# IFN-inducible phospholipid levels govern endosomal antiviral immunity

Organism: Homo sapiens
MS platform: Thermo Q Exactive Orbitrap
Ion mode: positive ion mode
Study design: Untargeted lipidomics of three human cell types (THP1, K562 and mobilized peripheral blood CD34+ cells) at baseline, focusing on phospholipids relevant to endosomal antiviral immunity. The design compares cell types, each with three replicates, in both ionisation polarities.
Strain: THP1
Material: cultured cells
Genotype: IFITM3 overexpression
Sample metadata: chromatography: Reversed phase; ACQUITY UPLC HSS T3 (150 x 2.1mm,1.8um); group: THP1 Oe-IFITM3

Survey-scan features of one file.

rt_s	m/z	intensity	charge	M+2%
627	802.5735	1.7e5	1	-
627	599.5031	1.1e5	-	-
627	677.5818	1.1e5	1	-
627	616.5297	6.2e4	-	-
627	766.5335	6.1e4	-	-
627	537.4871	5.9e4	-	-
627	359.2578	4.9e4	-	-
627	260.1168	3.4e4	-	-
627	127.1270	3.3e4	-	-
627	750.5413	1.6e5	-	-
627	641.5111	9.1e4	1	-
627	613.5548	8.6e4	-	-
627	890.6623	7.3e4	1	-
627	830.6036	5.1e4	-	-
627	1449.9790	5.1e4	1	-
627	512.5033	4.6e4	-	-
627	861.6854	4.2e4	-	-
627	619.5280	4.2e4	-	-
627	597.4872	3.6e4	-	-
627	848.6128	3.6e4	-	-
627	132.1430	3.2e4	-	-
629	598.5400	4.0e5	1	-
629	660.5554	3.0e5	1	-
629	828.6465	2.4e5	1	-
629	866.6618	2.0e5	1	-
629	824.6131	8.8e4	-	-
629	825.6850	7.9e4	1	-
629	949.7341	7.0e4	-	-
629	264.2732	5.3e4	-	-
629	299.2577	4.5e4	-	-
629	820.5805	4.2e4	-	-
629	824.6501	4.6e5	1	-
629	641.5455	2.7e5	1	-
629	1484.1379	1.1e5	1	51
629	563.5028	6.7e4	-	-
629	1416.9870	6.0e4	1	-
629	670.5971	5.0e4	-	-
629	618.5451	4.7e4	-	-
630	786.6355	2.4e5	1	-
630	589.5545	2.2e5	1	-
630	480.3080	2.0e5	1	-
630	662.6073	1.2e5	1	-
630	603.4612	1.0e5	-	-
630	1482.1217	7.5e4	1	-
630	1478.1912	7.1e4	1	-
630	882.7047	6.6e4	-	-
630	644.5963	6.4e4	-	-
630	573.4872	5.7e4	-	-
630	1490.1530	5.2e4	-	-
630	1476.1594	5.1e4	1	-
630	787.4930	4.7e4	-	-
630	228.1958	3.2e4	-	-
630	775.5421	3.1e4	-	-
631	624.5554	2.8e5	1	-
631	706.5728	2.4e5	1	-
631	960.7328	1.9e5	1	-
631	1443.0035	1.4e5	1	-
631	462.2973	1.0e5	-	-
631	222.2256	8.3e4	-	-
631	817.6829	6.8e4	-	-
631	1177.8272	6.4e4	1	-
631	848.6479	6.0e4	1	-
631	1162.8162	5.2e4	-	-
631	716.6157	5.2e4	-	-
631	182.6411	4.2e4	-	-
631	986.7496	4.2e4	-	-
631	755.6287	3.7e4	-	-
632	806.6768	2.7e5	1	17
632	1158.7829	2.3e5	1	23
632	1118.7901	1.7e5	1	26
632	155.1477	7.3e4	-	-
632	1425.9785	4.5e4	-	-
632	1353.8980	3.9e4	-	-
632	664.5768	3.6e4	-	-
632	131.1542	2.8e4	-	-
632	127.1181	2.6e4	-	-
632	871.7359	2.6e5	1	-
632	1469.0195	1.9e5	1	-
632	1153.8281	1.3e5	1	-
632	686.5945	6.0e4	-	-
632	648.6277	5.1e4	-	-
632	126.4216	4.8e4	-	-
632	170.1669	3.4e4	-	-
632	258.2791	3.2e4	-	-
633	792.6705	2.7e5	1	18
633	264.2678	2.0e5	1	-
633	806.6451	1.7e5	1	-
633	1451.9930	8.5e4	1	-
633	630.6165	8.0e4	-	-
633	623.6167	5.9e4	-	-
633	737.6164	5.2e4	-	-
633	185.0766	4.8e4	-	-
633	203.4184	3.3e4	-	-
633	193.6567	2.9e4	-	-
633	385.3461	2.9e4	-	-
633	184.0696	2.9e4	-	-
633	304.2996	2.9e4	-	-
634	766.6543	4.5e5	1	16
634	842.7172	1.3e5	1	-
634	604.6014	8.4e4	-	-
634	622.6128	6.8e4	-	-
635	809.6508	1.9e5	-	-
635	845.7211	8.8e4	1	-
635	684.2018	8.6e4	-	-
635	627.5355	6.2e4	-	-
635	626.5365	5.5e4	-	-
635	1495.0349	3.5e4	-	-
635	749.5883	3.4e4	-	-
635	776.6129	3.4e5	1	-
635	551.5028	3.3e5	1	-
635	876.7171	1.6e5	1	-
635	215.1754	1.5e5	-	-
635	591.4954	1.1e5	-	-
635	851.6354	9.5e4	-	-
635	858.7036	7.2e4	1	-
635	812.5881	6.9e4	-	-
635	154.1420	6.0e4	-	-
635	650.5715	5.6e4	-	-
635	141.1326	5.5e4	-	-
635	433.0042	5.0e4	-	-
635	368.3519	4.1e4	-	-
635	735.5715	3.8e4	-	-
635	316.9200	3.8e4	-	-
635	530.9814	3.4e4	-	-
635	669.5650	3.1e4	-	-
635	635.4552	3.0e4	-	-
635	727.5451	2.6e4	-	-
637	633.4849	1.6e5	1	-
637	753.6112	7.3e4	1	-
637	624.2353	4.0e4	-	-
637	285.2420	3.8e4	-	-
637	132.1426	3.3e4	-	-
637	283.2630	2.6e4	-	-
637	800.6147	3.8e5	1	-
637	595.5291	2.7e5	1	-
637	832.6237	2.5e5	1	-
637	653.5817	2.2e5	1	-
637	1445.0199	1.2e5	1	-
637	712.5854	4.9e4	-	-
637	618.5448	4.5e4	-	-
637	646.5246	3.3e4	-	-
637	161.1535	2.4e4	-	-
638	956.7380	2.8e5	1	-
638	850.6659	1.6e5	1	-
638	839.6988	1.4e5	1	-
638	632.6335	1.4e5	1	-
638	644.5603	1.3e5	1	-
638	650.6436	9.7e4	-	-
638	387.2891	7.9e4	-	-
638	763.6387	7.9e4	-	-
638	1150.8171	7.4e4	1	-
638	825.6185	6.0e4	-	-
638	1000.7649	5.1e4	-	-
638	652.5510	4.7e4	-	-
638	361.2734	4.5e4	-	-
638	1419.0037	3.5e4	-	-
638	238.0608	3.3e4	-	-
638	865.6477	2.9e4	-	-
639	996.7306	3.8e5	1	21
639	688.5864	3.6e5	1	-
639	679.5976	3.4e5	1	-
639	621.5443	2.2e5	1	-
639	1471.0355	2.2e5	1	42
639	594.5816	1.5e5	-	-
639	659.5004	1.2e5	1	-
639	553.5188	1.2e5	1	-
639	817.7030	1.1e5	-	-
639	1032.8031	9.7e4	1	-
639	732.5525	9.1e4	1	-
639	1454.0085	7.8e4	1	-
639	576.5708	6.6e4	-	-
639	311.2576	6.3e4	-	-
639	1427.9928	5.2e4	-	-
639	132.1435	2.8e4	-	-
639	155.2078	2.2e4	-	-
640	646.5760	2.0e5	1	-
640	824.6963	1.0e5	1	-
640	826.6294	7.8e4	1	-
640	535.5082	6.5e4	-	-
640	900.7150	6.2e4	1	-
640	224.0258	5.2e4	-	-
640	687.5977	5.0e4	-	-
640	791.6883	5.0e4	-	-
640	1475.9900	4.2e4	1	-
640	576.5059	3.2e4	-	-
640	798.6806	4.6e5	1	-
640	808.6188	2.3e5	1	-
640	600.5558	2.1e5	1	-
640	341.3047	1.5e5	1	-
640	830.7073	1.5e5	1	-
640	780.6693	8.7e4	1	-
640	821.6677	5.1e4	-	-
640	805.5928	3.1e4	-	-
642	646.6127	3.1e5	1	-
642	579.5344	2.1e5	1	-
642	620.5973	1.7e5	1	-
642	337.2733	1.3e5	-	-
642	628.6023	1.0e5	1	-
642	876.6809	8.6e4	1	-
642	678.6501	6.7e4	-	-
